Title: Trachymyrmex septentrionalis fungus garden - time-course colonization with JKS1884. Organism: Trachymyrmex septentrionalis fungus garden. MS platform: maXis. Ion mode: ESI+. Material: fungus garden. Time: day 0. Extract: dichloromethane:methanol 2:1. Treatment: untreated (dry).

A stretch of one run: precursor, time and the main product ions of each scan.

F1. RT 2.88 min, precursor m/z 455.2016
115.042 (3%) 116.073 (2%) 120.082 (3%) 130.086 (3%) 133.052 (55%) 134.055 (6%) 136.079 (3%) 144.103 (31%) 145.106 (6%) 178.087 (5%) 197.131 (2%) 214.157 (2%) 215.142 (2%) 216.120 (4%) 228.136 (4%) 242.149 (2%) 244.117 (23%) 262.129 (100%) 263.131 (10%) 264.136 (2%) 279.171 (3%) 455.208 (3%)

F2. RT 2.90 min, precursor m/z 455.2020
98.101 (4%) 115.040 (4%) 116.072 (4%) 117.104 (3%) 120.085 (3%) 129.068 (3%) 130.087 (4%) 132.083 (5%) 133.051 (42%) 134.055 (6%) 144.103 (33%) 145.107 (3%) 147.047 (2%) 161.041 (2%) 178.087 (11%) 184.074 (2%) 194.079 (3%) 197.126 (3%) 201.126 (3%) 211.106 (4%) 215.139 (8%) 216.137 (3%) 225.121 (3%) 228.133 (11%) 239.091 (3%) 242.150 (4%) 243.135 (4%) 244.118 (23%) 262.128 (100%) 263.132 (12%) 455.204 (3%)

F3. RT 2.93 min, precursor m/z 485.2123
105.071 (2%) 115.041 (3%) 121.068 (6%) 132.106 (3%) 133.052 (100%) 134.056 (6%) 135.059 (2%) 136.076 (27%) 143.117 (4%) 148.077 (63%) 149.078 (5%) 161.045 (4%) 165.062 (3%) 171.113 (3%) 181.097 (3%) 194.082 (28%) 195.087 (3%) 200.092 (3%) 208.098 (4%) 210.053 (4%) 213.124 (7%) 220.117 (2%) 236.102 (4%) 244.117 (3%) 250.148 (4%) 265.066 (3%) 278.138 (4%) 280.123 (6%) 307.158 (9%) 308.113 (28%) 308.174 (4%) 322.119 (2%) 324.182 (3%) 326.123 (97%) 327.126 (20%) 483.253 (6%)

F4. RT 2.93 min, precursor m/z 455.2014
116.073 (7%) 117.102 (4%) 121.067 (16%) 130.088 (10%) 132.083 (7%) 133.051 (13%) 134.053 (5%) 136.077 (32%) 137.078 (7%) 143.121 (4%) 144.104 (31%) 160.076 (11%) 161.047 (4%) 178.088 (63%) 179.090 (8%) 184.075 (12%) 189.104 (6%) 197.129 (4%) 201.125 (7%) 211.111 (5%) 213.122 (4%) 215.137 (25%) 216.122 (11%) 228.134 (18%) 229.117 (10%) 229.152 (5%) 239.087 (23%) 243.132 (13%) 244.119 (42%) 262.128 (100%) 263.132 (14%) 295.162 (6%) 297.148 (4%) 337.177 (9%) 342.080 (5%) 453.206 (7%)

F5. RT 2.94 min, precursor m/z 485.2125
103.042 (2%) 115.042 (5%) 119.051 (4%) 121.065 (5%) 133.051 (100%) 134.056 (7%) 136.077 (36%) 137.086 (2%) 145.100 (3%) 148.078 (60%) 149.080 (5%) 161.044 (4%) 162.097 (3%) 171.111 (2%) 173.136 (2%) 194.083 (20%) 195.115 (2%) 213.125 (3%) 262.125 (2%) 266.109 (3%) 267.123 (2%) 280.117 (6%) 307.164 (5%) 308.116 (19%) 309.114 (4%) 326.123 (66%) 327.126 (13%) 483.249 (3%) 485.209 (4%)

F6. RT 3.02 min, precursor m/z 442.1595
108.043 (2%) 109.071 (3%) 110.074 (4%) 116.072 (5%) 123.048 (6%) 128.073 (3%) 130.086 (3%) 133.051 (2%) 159.118 (2%) 166.051 (100%) 167.053 (4%) 172.099 (3%) 173.076 (3%) 177.095 (3%) 186.091 (59%) 187.097 (9%) 191.137 (3%) 201.124 (4%) 204.065 (30%) 205.069 (7%) 209.137 (3%) 213.122 (20%) 214.079 (2%) 214.126 (4%) 232.060 (5%) 247.117 (2%) 249.085 (6%) 249.148 (4%) 254.106 (2%) 260.051 (2%) 267.095 (3%) 281.135 (2%) 288.126 (2%) 357.190 (3%) 379.131 (2%) 439.194 (5%)

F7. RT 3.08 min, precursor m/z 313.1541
103.058 (12%) 120.083 (100%) 121.087 (11%) 166.089 (3%) 311.186 (3%)

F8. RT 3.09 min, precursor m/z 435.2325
98.100 (6%) 114.057 (3%) 115.039 (2%) 120.083 (3%) 132.067 (43%) 133.051 (82%) 134.055 (4%) 142.050 (6%) 144.104 (10%) 190.071 (2%) 201.122 (4%) 227.140 (5%) 230.138 (3%) 234.112 (12%) 235.117 (2%) 245.149 (19%) 257.185 (5%) 258.134 (25%) 259.141 (3%) 276.145 (100%) 277.146 (16%) 278.150 (3%)

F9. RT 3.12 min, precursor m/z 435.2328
98.100 (7%) 115.041 (3%) 133.051 (99%) 134.055 (7%) 144.103 (19%) 155.118 (2%) 161.046 (4%) 201.124 (4%) 230.141 (4%) 240.123 (2%) 257.187 (5%) 258.133 (27%) 259.137 (3%) 276.144 (100%) 277.147 (11%) 435.230 (3%)

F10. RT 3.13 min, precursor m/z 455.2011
101.026 (2%) 105.073 (4%) 119.035 (5%) 120.085 (8%) 132.082 (56%) 133.049 (4%) 133.086 (11%) 135.119 (2%) 147.031 (2%) 178.087 (100%) 179.090 (11%) 183.112 (6%) 200.141 (9%) 201.123 (10%) 212.092 (3%) 213.120 (3%) 228.132 (5%) 229.120 (3%) 230.064 (5%) 250.106 (4%) 251.112 (2%) 264.118 (2%) 278.103 (16%) 291.167 (7%) 292.121 (4%) 292.176 (2%) 296.112 (74%) 297.115 (11%) 298.126 (9%) 310.129 (4%) 325.170 (4%) 344.134 (10%) 453.202 (2%)

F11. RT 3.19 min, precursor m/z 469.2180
98.098 (8%) 116.074 (5%) 129.068 (5%) 132.080 (3%) 133.052 (100%) 134.055 (8%) 141.068 (3%) 144.104 (16%) 161.045 (3%) 166.085 (3%) 169.138 (4%) 178.085 (6%) 186.092 (2%) 189.102 (6%) 196.146 (19%) 197.130 (24%) 199.179 (4%) 214.156 (30%) 215.160 (2%) 216.122 (2%) 224.138 (17%) 225.136 (4%) 229.155 (3%) 230.139 (5%) 235.112 (6%) 242.150 (12%) 243.147 (2%) 253.121 (2%) 258.136 (18%) 259.138 (5%) 276.144 (97%) 277.150 (19%) 291.169 (9%) 337.225 (4%) 355.234 (5%) 467.228 (3%)

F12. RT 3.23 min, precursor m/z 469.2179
98.099 (11%) 115.042 (7%) 116.074 (36%) 121.068 (6%) 129.070 (13%) 132.087 (4%) 133.053 (63%) 144.103 (46%) 146.063 (4%) 149.062 (4%) 161.046 (13%) 169.136 (5%) 178.087 (6%) 184.080 (4%) 189.103 (7%) 196.146 (7%) 197.129 (20%) 199.182 (5%) 214.154 (24%) 215.136 (7%) 229.156 (37%) 230.137 (7%) 235.112 (5%) 240.129 (4%) 242.151 (86%) 243.152 (5%) 258.134 (54%) 259.140 (10%) 276.144 (100%) 277.146 (12%) 291.170 (5%) 347.188 (4%) 355.233 (5%) 381.138 (4%) 467.195 (4%) 467.225 (5%)

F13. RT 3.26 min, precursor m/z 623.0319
125.993 (5%) 269.938 (4%) 287.947 (4%) 289.943 (6%) 290.928 (4%) 329.957 (4%) 331.953 (12%) 333.949 (4%) 349.963 (4%) 351.959 (9%) 352.946 (3%) 353.954 (4%) 373.963 (5%) 393.969 (24%) 395.965 (4%) 413.976 (15%) 415.972 (13%) 455.986 (21%) 457.982 (7%) 475.992 (24%) 477.989 (39%) 478.987 (4%) 540.006 (100%) 541.008 (11%) 558.016 (34%) 559.018 (4%) 623.032 (99%)

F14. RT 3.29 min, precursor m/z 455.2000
105.073 (3%) 116.074 (5%) 119.037 (3%) 120.084 (9%) 130.066 (4%) 130.088 (3%) 132.082 (47%) 133.086 (5%) 144.102 (2%) 145.031 (7%) 177.054 (15%) 178.087 (100%) 179.091 (8%) 191.040 (3%) 201.123 (6%) 219.113 (2%) 229.160 (2%) 250.108 (8%) 257.120 (2%) 262.105 (5%) 278.103 (20%) 279.108 (3%) 279.137 (2%) 291.169 (5%) 296.112 (74%) 297.116 (11%) 298.117 (3%)

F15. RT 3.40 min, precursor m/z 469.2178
103.043 (4%) 107.091 (9%) 115.041 (5%) 117.059 (4%) 120.083 (19%) 132.083 (56%) 133.050 (100%) 133.083 (6%) 134.054 (4%) 135.082 (4%) 147.122 (4%) 151.117 (4%) 161.044 (7%) 161.092 (4%) 175.089 (4%) 177.053 (4%) 178.088 (34%) 199.182 (4%) 211.077 (5%) 211.122 (3%) 215.141 (6%) 245.160 (4%) 262.133 (4%) 264.121 (3%) 273.154 (3%) 274.109 (5%) 291.162 (7%) 292.120 (25%) 307.143 (5%) 310.127 (83%) 311.124 (9%) 388.175 (3%) 451.221 (5%) 467.179 (6%) 467.218 (6%) 467.265 (8%)

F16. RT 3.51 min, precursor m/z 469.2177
105.073 (3%) 115.042 (7%) 117.060 (3%) 120.085 (21%) 121.087 (2%) 130.066 (5%) 131.073 (2%) 132.083 (50%) 133.051 (100%) 133.086 (5%) 134.055 (7%) 144.105 (4%) 161.044 (4%) 177.058 (2%) 178.087 (27%) 264.119 (6%) 291.170 (12%) 292.118 (20%) 293.119 (5%) 310.128 (79%) 311.132 (14%) 467.184 (2%) 467.261 (5%) 469.211 (4%)

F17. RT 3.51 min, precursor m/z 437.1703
306.051 (2%) 316.059 (3%) 334.075 (2%) 336.062 (2%) 346.068 (3%) 348.085 (4%) 349.073 (6%) 350.071 (2%) 366.095 (9%) 367.087 (5%) 378.096 (100%) 379.100 (22%) 420.143 (33%) 421.145 (10%) 437.174 (7%)

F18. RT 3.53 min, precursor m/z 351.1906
105.073 (9%) 117.061 (3%) 119.079 (3%) 120.082 (5%) 130.069 (4%) 132.083 (59%) 133.085 (5%) 135.081 (5%) 147.116 (2%) 192.103 (100%) 193.105 (10%)

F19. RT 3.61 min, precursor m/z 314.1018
100.080 (3%) 105.074 (10%) 123.042 (4%) 123.082 (2%) 147.061 (2%) 151.040 (3%) 162.056 (3%) 166.049 (8%) 177.047 (3%) 179.068 (2%) 181.101 (2%) 187.149 (3%) 190.054 (4%) 199.112 (2%) 200.110 (3%) 203.143 (3%) 213.094 (2%) 223.071 (2%) 223.144 (2%) 230.162 (2%) 247.086 (2%) 250.087 (5%) 251.143 (2%) 268.096 (100%) 269.099 (24%) 270.100 (4%)

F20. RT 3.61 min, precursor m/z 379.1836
107.088 (2%) 147.046 (13%) 149.134 (4%) 166.051 (11%) 178.051 (10%) 220.061 (6%) 220.097 (100%) 221.100 (14%) 222.078 (3%) 234.112 (32%) 235.117 (3%) 248.088 (2%) 249.183 (2%) 251.146 (2%) 269.149 (2%) 273.147 (3%) 281.152 (3%) 293.145 (2%) 297.151 (3%) 299.162 (2%) 377.162 (4%) 377.183 (4%)

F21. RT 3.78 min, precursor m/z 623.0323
204.974 (4%) 269.938 (4%) 287.947 (4%) 289.943 (8%) 290.927 (5%) 291.938 (5%) 309.953 (3%) 329.958 (5%) 331.954 (12%) 333.949 (4%) 349.965 (3%) 351.959 (8%) 353.955 (5%) 373.964 (4%) 393.970 (22%) 395.964 (5%) 413.977 (14%) 415.972 (12%) 455.988 (19%) 457.983 (6%) 475.993 (23%) 477.989 (42%) 478.988 (5%) 540.005 (100%) 541.008 (12%) 558.017 (34%) 559.023 (4%) 623.032 (94%)

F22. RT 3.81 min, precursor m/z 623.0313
289.942 (6%) 331.953 (10%) 333.948 (4%) 351.958 (8%) 353.957 (4%) 373.965 (4%) 393.969 (20%) 395.963 (4%) 413.976 (15%) 415.972 (13%) 455.987 (19%) 457.982 (5%) 475.992 (22%) 477.988 (39%) 478.985 (4%) 540.005 (100%) 541.009 (11%) 558.016 (33%) 623.032 (100%)

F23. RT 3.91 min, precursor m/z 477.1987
99.045 (6%) 105.077 (9%) 107.085 (6%) 109.071 (7%) 109.101 (10%) 111.086 (7%) 133.105 (8%) 161.096 (9%) 163.035 (8%) 164.122 (6%) 173.128 (15%) 177.049 (7%) 184.083 (7%) 186.106 (6%) 191.076 (7%) 196.071 (6%) 205.154 (9%) 220.105 (6%) 222.106 (7%) 229.155 (6%) 237.113 (7%) 247.150 (6%) 249.104 (8%) 251.139 (6%) 253.160 (8%) 281.152 (10%) 283.164 (9%) 297.144 (11%) 301.158 (7%) 307.132 (7%) 319.189 (7%) 372.179 (10%) 400.172 (6%) 417.237 (6%) 462.173 (6%) 477.197 (100%)

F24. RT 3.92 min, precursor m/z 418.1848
143.051 (12%) 147.044 (2%) 177.057 (3%) 195.118 (2%) 223.148 (3%) 232.061 (6%) 251.142 (19%) 252.152 (3%) 297.148 (100%) 298.151 (18%) 299.155 (3%) 325.144 (3%) 326.177 (4%) 354.169 (26%) 355.172 (6%) 372.179 (19%) 373.183 (6%) 400.175 (6%)

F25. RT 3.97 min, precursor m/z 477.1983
110.076 (8%) 120.044 (10%) 123.087 (7%) 144.081 (9%) 145.027 (9%) 147.116 (10%) 152.061 (9%) 158.062 (7%) 159.084 (10%) 161.061 (8%) 171.106 (7%) 175.061 (7%) 177.093 (10%) 179.054 (7%) 184.072 (15%) 187.080 (9%) 187.147 (7%) 202.089 (8%) 205.127 (8%) 216.066 (7%) 217.115 (8%) 221.078 (7%) 223.147 (7%) 252.134 (7%) 263.128 (7%) 285.132 (10%) 301.151 (9%) 317.120 (9%) 323.096 (10%) 339.140 (11%) 382.284 (7%) 421.174 (10%) 459.238 (9%) 475.188 (7%) 475.236 (11%) 477.199 (100%)

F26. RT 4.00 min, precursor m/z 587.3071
116.074 (5%) 120.085 (2%) 177.053 (6%) 178.052 (6%) 192.069 (6%) 201.088 (3%) 201.127 (3%) 213.125 (100%) 214.128 (13%) 215.128 (2%) 232.101 (2%) 234.114 (78%) 235.114 (18%) 236.116 (2%) 241.086 (2%) 241.179 (3%) 259.088 (2%) 262.107 (37%) 263.109 (8%) 277.184 (4%) 289.942 (2%) 329.174 (4%) 475.989 (3%) 558.020 (9%)

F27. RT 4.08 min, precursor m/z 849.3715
119.050 (3%) 145.031 (8%) 147.046 (36%) 148.050 (6%) 177.055 (97%) 178.059 (10%) 201.056 (2%) 218.121 (6%) 235.143 (3%) 248.128 (7%) 265.153 (2%) 291.066 (7%) 315.137 (2%) 323.091 (64%) 324.093 (14%) 341.112 (3%) 394.166 (2%) 411.190 (27%) 412.193 (8%) 422.160 (10%) 437.171 (7%) 439.185 (100%) 440.189 (26%) 441.191 (5%) 557.225 (4%) 558.230 (2%) 585.224 (16%) 586.229 (7%) 587.234 (7%) 588.248 (2%) 615.233 (16%) 616.236 (6%) 807.996 (2%) 849.366 (3%)

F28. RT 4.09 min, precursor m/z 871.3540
145.098 (1%) 147.045 (4%) 148.048 (1%) 177.055 (7%) 178.060 (1%) 213.095 (1%) 227.107 (1%) 235.090 (1%) 235.143 (1%) 265.157 (1%) 267.089 (1%) 268.087 (1%) 291.132 (1%) 293.068 (1%) 326.111 (1%) 335.213 (1%) 384.164 (1%) 393.218 (1%) 413.206 (1%) 421.231 (1%) 439.192 (4%) 459.674 (1%) 463.186 (1%) 500.312 (1%) 501.210 (1%) 502.198 (1%) 521.221 (1%) 578.958 (1%) 595.203 (1%) 607.210 (1%) 622.036 (1%) 674.326 (1%) 856.340 (2%) 868.339 (1%) 869.359 (2%) 871.353 (100%)

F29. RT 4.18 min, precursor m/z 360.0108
130.110 (5%) 133.107 (6%) 139.042 (5%) 143.087 (6%) 147.043 (10%) 162.103 (6%) 177.051 (6%) 177.128 (5%) 198.186 (100%) 199.192 (33%) 201.124 (5%) 204.099 (5%) 209.133 (7%) 213.165 (6%) 223.148 (15%) 233.075 (6%) 239.177 (8%) 241.159 (6%) 247.092 (6%) 251.142 (7%) 257.189 (23%) 258.193 (6%) 269.149 (10%) 270.155 (7%) 287.163 (6%) 297.143 (13%) 300.164 (6%) 315.155 (10%) 315.197 (6%) 316.152 (7%) 324.165 (5%) 327.155 (6%) 339.149 (9%) 340.158 (6%) 342.234 (7%) 357.183 (6%)

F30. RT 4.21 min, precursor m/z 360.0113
95.090 (3%) 97.103 (3%) 117.075 (3%) 119.089 (2%) 125.095 (2%) 145.032 (2%) 149.061 (6%) 164.062 (3%) 187.063 (3%) 187.150 (3%) 189.091 (3%) 191.097 (2%) 193.123 (2%) 194.166 (3%) 198.187 (100%) 199.192 (22%) 201.078 (2%) 211.084 (3%) 228.108 (3%) 238.150 (2%) 244.149 (3%) 249.158 (3%) 269.192 (4%) 272.123 (3%) 277.135 (4%) 283.129 (3%) 287.136 (5%) 297.108 (3%) 301.184 (2%) 313.208 (4%) 315.166 (3%) 316.163 (6%) 327.160 (4%) 343.217 (3%) 352.113 (3%) 357.210 (4%)

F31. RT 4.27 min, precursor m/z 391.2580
97.071 (3%) 123.119 (3%) 130.069 (4%) 130.123 (9%) 133.104 (4%) 149.023 (5%) 156.139 (6%) 171.118 (3%) 176.074 (3%) 177.057 (6%) 177.128 (4%) 178.048 (4%) 180.173 (7%) 183.117 (3%) 189.132 (4%) 198.185 (100%) 199.152 (5%) 199.190 (15%) 201.070 (3%) 209.137 (3%) 211.152 (3%) 222.036 (3%) 232.095 (5%) 234.112 (22%) 240.120 (3%) 259.163 (4%) 268.117 (3%) 278.105 (4%) 279.183 (3%) 312.131 (3%) 329.169 (3%) 353.251 (3%) 371.176 (4%) 389.164 (6%) 389.197 (6%) 389.248 (4%)

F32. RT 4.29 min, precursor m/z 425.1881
117.036 (4%) 119.051 (7%) 121.103 (4%) 139.113 (2%) 145.030 (32%) 146.033 (4%) 147.046 (53%) 148.050 (4%) 149.060 (3%) 167.064 (2%) 175.035 (2%) 177.055 (100%) 178.060 (12%) 201.058 (8%) 218.116 (2%) 219.168 (2%) 233.060 (3%) 235.143 (6%) 265.086 (5%) 265.158 (3%) 266.091 (3%) 266.180 (2%) 267.090 (4%) 268.099 (12%) 269.099 (5%) 293.078 (7%) 297.108 (3%) 307.098 (13%) 323.102 (2%) 325.107 (37%) 326.111 (8%) 351.091 (18%) 351.227 (2%) 352.090 (6%) 387.169 (3%) 413.215 (3%)

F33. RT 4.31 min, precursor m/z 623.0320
125.993 (4%) 287.947 (5%) 289.943 (7%) 290.928 (5%) 291.937 (4%) 329.959 (4%) 331.954 (13%) 333.951 (6%) 351.959 (9%) 352.944 (4%) 353.956 (5%) 373.963 (4%) 393.971 (25%) 395.966 (5%) 413.977 (16%) 415.971 (16%) 455.987 (22%) 457.983 (7%) 475.994 (25%) 477.990 (41%) 478.989 (5%) 540.005 (100%) 541.009 (13%) 558.016 (35%) 559.020 (4%) 623.031 (96%)

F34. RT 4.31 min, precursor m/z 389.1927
107.090 (3%) 111.077 (2%) 123.120 (3%) 133.104 (2%) 137.059 (2%) 143.051 (4%) 145.029 (2%) 149.095 (2%) 159.117 (3%) 172.125 (3%) 177.051 (3%) 183.118 (2%) 186.090 (2%) 187.075 (4%) 198.186 (3%) 199.113 (2%) 207.184 (2%) 209.103 (2%) 230.156 (2%) 232.094 (4%) 251.142 (8%) 273.118 (2%) 273.160 (2%) 297.090 (2%) 297.147 (36%) 298.151 (5%) 301.098 (3%) 307.220 (2%) 328.285 (2%) 335.233 (2%) 353.261 (2%) 369.165 (3%) 371.178 (2%) 387.176 (4%) 387.228 (2%) 389.191 (100%)

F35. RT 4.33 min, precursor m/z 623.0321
269.937 (4%) 287.947 (4%) 289.943 (7%) 291.942 (5%) 331.953 (12%) 333.949 (4%) 351.959 (8%) 353.955 (5%) 373.964 (4%) 393.970 (22%) 395.966 (4%) 413.976 (16%) 415.970 (14%) 455.987 (21%) 457.983 (6%) 475.992 (25%) 477.988 (40%) 478.986 (4%) 540.006 (100%) 541.008 (12%) 558.016 (35%) 559.018 (4%) 623.031 (97%)

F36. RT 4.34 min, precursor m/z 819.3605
115.090 (5%) 147.045 (100%) 148.050 (13%) 175.074 (3%) 177.056 (15%) 177.090 (4%) 178.062 (4%) 181.049 (3%) 194.086 (3%) 215.137 (4%) 218.121 (5%) 227.095 (3%) 235.145 (36%) 236.147 (4%) 251.128 (3%) 261.123 (61%) 262.130 (8%) 284.125 (3%) 308.072 (5%) 325.108 (61%) 326.114 (9%) 351.087 (46%) 352.081 (7%) 367.209 (3%) 413.201 (8%) 414.219 (6%) 422.151 (4%) 439.188 (35%) 440.184 (7%) 527.275 (4%) 585.222 (9%) 586.235 (4%) 673.325 (15%) 674.331 (10%) 675.337 (4%) 819.354 (6%)

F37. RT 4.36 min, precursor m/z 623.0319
287.949 (4%) 289.944 (8%) 290.927 (4%) 291.937 (4%) 331.952 (11%) 333.948 (4%) 351.960 (7%) 353.955 (4%) 373.962 (4%) 393.970 (20%) 413.976 (13%) 415.971 (13%) 455.987 (18%) 457.982 (6%) 475.991 (21%) 477.989 (39%) 478.986 (4%) 540.006 (96%) 541.010 (11%) 558.018 (32%) 559.018 (4%) 623.032 (100%)

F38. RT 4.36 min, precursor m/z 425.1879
117.038 (3%) 119.051 (10%) 145.030 (36%) 146.034 (3%) 147.046 (64%) 148.048 (4%) 149.059 (4%) 177.055 (100%) 178.061 (9%) 201.054 (6%) 233.063 (2%) 235.142 (3%) 261.121 (3%) 265.089 (5%) 266.082 (4%) 293.082 (9%) 297.110 (3%) 307.095 (11%) 308.065 (3%) 308.088 (2%) 323.093 (2%) 325.107 (37%) 326.109 (8%) 351.087 (22%) 352.090 (4%)

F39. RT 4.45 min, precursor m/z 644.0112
122.107 (12%) 134.105 (8%) 136.074 (8%) 137.026 (9%) 145.029 (12%) 147.047 (32%) 149.065 (9%) 167.074 (10%) 177.058 (100%) 178.058 (19%) 181.063 (11%) 198.166 (8%) 229.200 (8%) 233.076 (11%) 248.129 (16%) 271.106 (10%) 275.165 (13%) 297.129 (10%) 301.070 (8%) 301.152 (11%) 303.158 (10%) 323.092 (21%) 325.100 (16%) 327.131 (8%) 336.180 (8%) 340.166 (8%) 363.129 (13%) 365.093 (11%) 389.197 (15%) 439.188 (9%) 477.210 (17%) 478.204 (17%) 522.126 (9%) 583.088 (9%) 602.026 (8%) 644.007 (33%)

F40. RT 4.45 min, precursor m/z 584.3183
104.109 (30%) 147.044 (4%) 173.066 (3%) 173.095 (2%) 177.056 (8%) 184.073 (100%) 185.078 (7%) 186.081 (3%) 248.114 (2%) 258.116 (3%) 267.180 (2%) 281.132 (2%) 312.128 (4%) 325.143 (3%) 341.100 (2%) 412.210 (2%) 420.211 (2%) 422.230 (3%) 423.233 (3%) 424.200 (6%) 425.217 (3%) 434.229 (3%) 450.232 (3%) 455.987 (2%) 462.222 (2%) 475.990 (2%) 496.221 (3%) 516.300 (5%) 533.302 (2%) 558.011 (11%)
